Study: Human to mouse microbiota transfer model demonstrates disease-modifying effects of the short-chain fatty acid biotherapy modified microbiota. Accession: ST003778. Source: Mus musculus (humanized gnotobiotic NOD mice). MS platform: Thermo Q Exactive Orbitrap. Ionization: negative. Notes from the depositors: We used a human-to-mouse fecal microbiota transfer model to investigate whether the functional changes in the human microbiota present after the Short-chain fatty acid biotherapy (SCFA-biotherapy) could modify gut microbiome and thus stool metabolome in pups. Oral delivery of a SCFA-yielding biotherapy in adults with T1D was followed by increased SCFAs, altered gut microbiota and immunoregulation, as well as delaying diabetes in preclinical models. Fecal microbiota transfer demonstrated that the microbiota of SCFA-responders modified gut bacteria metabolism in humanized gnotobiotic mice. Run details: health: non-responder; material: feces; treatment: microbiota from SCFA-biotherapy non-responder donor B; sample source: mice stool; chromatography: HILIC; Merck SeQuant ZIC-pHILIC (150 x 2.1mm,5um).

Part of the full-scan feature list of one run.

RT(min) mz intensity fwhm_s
13.23 356.059 2.4e5 36
13.24 244.046 9.6e5 15
13.24 677.213 4.2e5 18
13.24 343.103 3.6e5 46
13.27 256.094 9.1e5 23
13.27 377.108 6.4e5 26
13.27 221.012 3.7e5 17
13.27 391.075 2.9e5 22
13.27 195.076 2.8e5 26
13.29 173.093 1.3e6 19
13.29 285.109 3.6e5 28
13.29 229.035 3.4e5 33
13.30 304.103 1.6e6 78
13.30 399.152 2.9e5 23
13.32 170.997 4.7e5 14
13.32 309.102 3.8e5 21
13.32 352.125 3.3e5 26
13.32 335.078 2.7e5 29
13.33 174.077 1.2e6 16
13.33 372.224 6.6e5 18
13.33 335.123 5.6e5 15
13.33 87.009 2.9e5 13
13.33 204.071 2.4e5 17
13.35 318.131 1.3e6 38
13.35 251.056 9.0e5 22
13.35 189.077 8.1e5 37
13.35 115.004 4.3e5 26
13.35 201.124 4.3e5 18
13.35 289.092 3.9e5 29
13.36 244.166 8.0e5 15
13.36 244.094 2.6e5 19
13.38 299.136 3.2e5 23
13.39 330.080 3.9e5 22
13.39 462.237 2.4e5 27
13.41 245.078 6.9e5 24
13.41 448.108 4.8e5 19
13.42 257.114 1.9e6 43
13.42 327.117 3.5e5 30
13.42 137.987 3.0e5 13
13.42 279.096 2.9e5 47
13.44 295.103 2.0e6 46
13.44 207.030 1.2e6 16
13.44 809.254 3.4e5 18
13.46 247.082 1.8e6 26
13.46 224.056 1.8e6 47
13.46 345.142 4.6e5 40
13.46 194.032 3.4e5 20
13.46 317.084 3.1e5 35
13.47 294.084 1.3e6 22
13.47 187.061 6.0e5 64
13.47 364.049 4.2e5 21
13.50 238.072 1.5e6 14
13.50 405.048 2.5e5 25
13.50 263.112 2.5e5 18
13.52 331.080 4.4e5 37
13.52 243.062 3.2e5 16
13.52 224.020 3.2e5 25
13.52 434.225 2.9e5 17
13.52 321.168 2.5e5 27
13.53 440.255 2.1e6 47
13.53 241.130 1.9e6 16
13.53 163.025 9.5e5 19
13.53 271.130 5.9e5 16
13.53 274.056 4.7e5 23
13.53 359.075 4.0e5 38
13.53 941.295 3.3e5 22
13.53 331.199 2.7e5 16
13.55 220.082 4.7e5 49
13.55 297.106 4.7e5 25
13.55 195.008 4.1e5 14
13.55 355.149 4.0e5 18
13.56 334.077 1.3e6 40
13.56 191.067 5.3e5 27
13.56 306.106 4.6e5 16
13.56 318.065 3.7e5 22
13.56 273.146 3.4e5 16
13.56 236.057 2.5e5 44
13.59 226.072 5.1e5 55
13.59 362.133 3.8e5 16
13.59 356.157 2.8e5 17
13.61 302.136 1.5e6 21
13.61 414.139 3.2e5 18
13.61 237.124 2.9e5 19
13.62 193.072 5.3e5 28
13.62 324.131 4.1e5 56
13.62 563.220 4.0e5 18
13.62 294.008 3.9e5 21
13.62 338.110 3.6e5 24
13.62 431.168 3.2e5 19
13.62 359.193 2.7e5 16
13.62 507.245 2.7e5 8
13.64 358.209 2.5e5 16
13.65 102.056 6.4e5 16
13.65 215.033 2.6e5 21
13.67 228.036 1.5e6 20
13.67 301.104 1.2e6 29
13.67 212.056 1.2e6 36
13.67 245.093 3.3e5 16
13.67 375.139 2.7e5 20
13.67 283.104 2.6e5 16
13.67 184.073 2.4e5 45
13.68 363.166 1.1e6 18
13.68 250.045 6.2e5 20
13.68 209.045 3.7e5 40
13.68 123.069 3.1e5 17
13.68 405.151 3.0e5 48
13.68 219.087 2.4e5 50
13.70 238.083 5.4e5 20
13.70 253.119 4.3e5 18
13.70 154.018 3.7e5 19
13.71 346.056 1.5e6 14
13.71 272.089 9.0e5 33
13.71 333.131 4.7e5 15
13.71 222.019 3.1e5 22
13.71 1073.335 2.5e5 18
13.71 167.059 2.4e5 19
13.71 211.083 2.4e5 17
13.71 135.045 2.3e5 30
13.73 355.113 7.5e5 13
13.73 189.047 5.6e5 18
13.73 456.173 3.6e5 19
13.73 107.049 3.1e5 16
13.74 186.575 4.8e5 26
13.74 679.229 3.9e5 14
13.76 286.105 7.9e5 37
13.76 206.039 2.8e5 20
13.77 374.157 9.8e5 29
13.77 160.061 6.1e5 45
13.77 449.129 4.7e5 29
13.79 191.020 1.8e6 40
13.79 258.061 9.5e5 35
13.79 409.134 5.5e5 24
13.79 182.057 5.4e5 22
13.79 266.028 4.3e5 21
13.79 152.035 2.6e5 30
13.79 299.041 2.4e5 17
13.80 263.060 1.3e6 49
13.80 339.093 9.3e5 31
13.80 203.103 6.4e5 18
13.80 218.078 4.1e5 29
13.80 343.061 3.3e5 26
13.80 373.135 3.2e5 15
13.80 197.012 2.8e5 15
13.80 94.030 2.6e5 38
13.82 239.115 1.3e6 15
13.82 312.120 3.5e5 23
13.82 373.161 3.4e5 28
13.82 531.124 3.0e5 22
13.84 231.098 1.0e6 44
13.85 196.025 5.9e5 22
13.85 265.057 2.8e5 22
13.85 206.067 2.6e5 26
13.87 296.076 7.7e5 23
13.90 270.109 2.1e6 17
13.90 155.065 4.9e5 15
13.90 419.166 4.7e5 15
13.91 251.096 3.3e5 27
13.91 272.173 2.8e5 17
13.94 415.175 6.7e5 23
13.94 230.013 3.2e5 24
13.96 371.158 5.3e5 32
13.96 284.039 3.5e5 17
13.96 274.081 3.5e5 15
13.96 176.044 2.9e5 14
13.96 292.090 2.8e5 14
13.96 152.064 2.5e5 11
13.97 181.072 1.1e6 18
13.97 231.051 5.1e5 49
13.97 325.115 4.1e5 43
13.97 210.077 3.5e5 32
13.97 182.044 3.1e5 31
13.97 248.114 2.9e5 18
13.97 335.092 2.7e5 29
13.99 394.125 3.2e5 41
14.00 224.068 9.3e5 16
14.00 126.530 3.8e5 26
14.00 332.110 2.6e5 46
14.03 452.141 1.2e6 33
14.03 341.134 3.5e5 29
14.05 237.061 8.8e5 68
14.05 244.166 3.8e5 16
14.06 218.067 2.4e6 47
14.06 357.082 3.0e5 31
14.08 255.070 1.6e6 30
14.08 202.036 1.3e6 33
14.08 176.056 9.3e5 30
14.08 414.199 3.7e5 16
14.08 285.028 3.3e5 19
14.09 222.098 7.5e5 27
14.09 333.028 6.1e5 20
14.09 190.051 6.0e5 22
14.09 313.056 4.7e5 25
14.09 199.061 4.3e5 39
14.09 223.025 2.9e5 19
14.14 225.049 3.4e5 28
14.15 124.040 9.7e5 37
14.15 129.019 6.0e5 21
14.15 295.129 2.8e5 16
14.15 158.046 2.7e5 34
14.15 547.187 2.5e5 24
